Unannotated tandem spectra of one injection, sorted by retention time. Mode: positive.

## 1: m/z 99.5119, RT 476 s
79.0015 15
88.0043 68
89.0020 36
96.9261 9
97.0082 100

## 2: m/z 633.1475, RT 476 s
91.0578 6
117.0883 8
223.0542 7
224.0786 5
228.0447 5
244.0587 6
264.2278 6
268.9816 7
297.0769 7
355.0645 8
357.0659 7
358.0655 6
371.0959 8
373.1097 8
431.0966 13
495.3192 9
631.4613 8
633.1525 100

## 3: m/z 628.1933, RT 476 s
151.0386 20
167.0570 24
191.0034 32
207.0302 29
209.0140 42
225.0425 100
267.0022 22
268.9767 23
281.0507 29
282.0249 19
294.9688 19
297.0867 30
299.0565 36
300.0556 21
355.0728 91
357.0659 20
371.1013 78
372.1135 34

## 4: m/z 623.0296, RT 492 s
185.9471 39
225.9253 42
227.9285 34
228.9088 69
229.9238 32
245.9352 42
279.1164 35
288.9300 35
289.9441 46
290.9243 49
349.9682 46
455.9921 61
475.9942 42
509.1927 39
540.0002 93
565.2528 88
621.3108 38
623.0357 100

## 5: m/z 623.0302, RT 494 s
185.9471 30
212.9117 30
227.9302 38
229.9212 37
245.9382 45
267.9411 36
288.9306 38
289.9439 51
290.9294 40
331.9547 76
393.9796 57
395.9641 36
413.9784 39
455.9873 44
475.9880 39
477.9856 31
540.0004 43
623.0355 100

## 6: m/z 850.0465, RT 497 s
167.9374 6
175.9908 7
225.9332 4
227.9274 11
236.9571 4
243.9422 4
245.9365 10
246.9204 14
248.9096 5
359.9471 4
369.9413 4
389.9419 4
655.9753 4
675.9832 11
808.0017 100
808.9993 17
809.9987 4
850.0587 5

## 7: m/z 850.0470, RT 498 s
175.9881 9
182.9722 4
212.9168 4
216.9563 4
227.9249 7
228.9122 5
229.9201 4
245.9379 6
246.9232 7
299.9252 6
431.9376 6
543.9691 7
563.9644 6
675.9738 18
807.9999 100
809.0082 16
810.0297 4
850.0422 5

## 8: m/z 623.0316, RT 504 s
212.9134 39
225.9290 60
227.9267 41
228.9094 70
229.9222 74
245.9417 41
269.9365 93
287.9441 63
291.9420 56
331.9545 50
333.9510 40
351.9608 76
393.9698 100
455.9787 36
477.9921 39
540.0159 43
558.0204 53
623.0308 67

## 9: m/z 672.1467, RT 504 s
81.0314 24
115.0753 18
117.0905 100
137.1087 16
138.0549 15
157.1023 16
166.1287 32
175.1315 35
186.1251 17
195.1447 18
206.1360 16
215.1470 17
231.1581 17
233.1780 22
264.2681 17
273.1802 15
447.2963 20
563.3860 16

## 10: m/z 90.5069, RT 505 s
78.9984 82
80.4970 69
83.9916 100
88.0046 80

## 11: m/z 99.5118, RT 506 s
78.9993 23
83.0853 17
88.0039 53
89.0012 10
96.8757 19
97.0093 100
98.0052 13

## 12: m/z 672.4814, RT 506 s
81.0312 43
87.0442 41
101.0955 37
108.0857 69
115.0745 65
117.0890 90
157.1239 48
166.1289 93
175.1312 97
186.1237 33
195.1510 31
204.1571 29
215.1441 32
233.1740 100
356.0699 30
429.0911 34
621.4136 39
622.4171 30

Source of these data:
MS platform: maXis
Study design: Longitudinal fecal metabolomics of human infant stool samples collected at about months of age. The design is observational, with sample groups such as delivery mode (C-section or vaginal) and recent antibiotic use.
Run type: blank
Dataset: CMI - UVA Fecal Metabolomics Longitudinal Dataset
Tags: CMI, GNPS, Fecal, Metabolomics
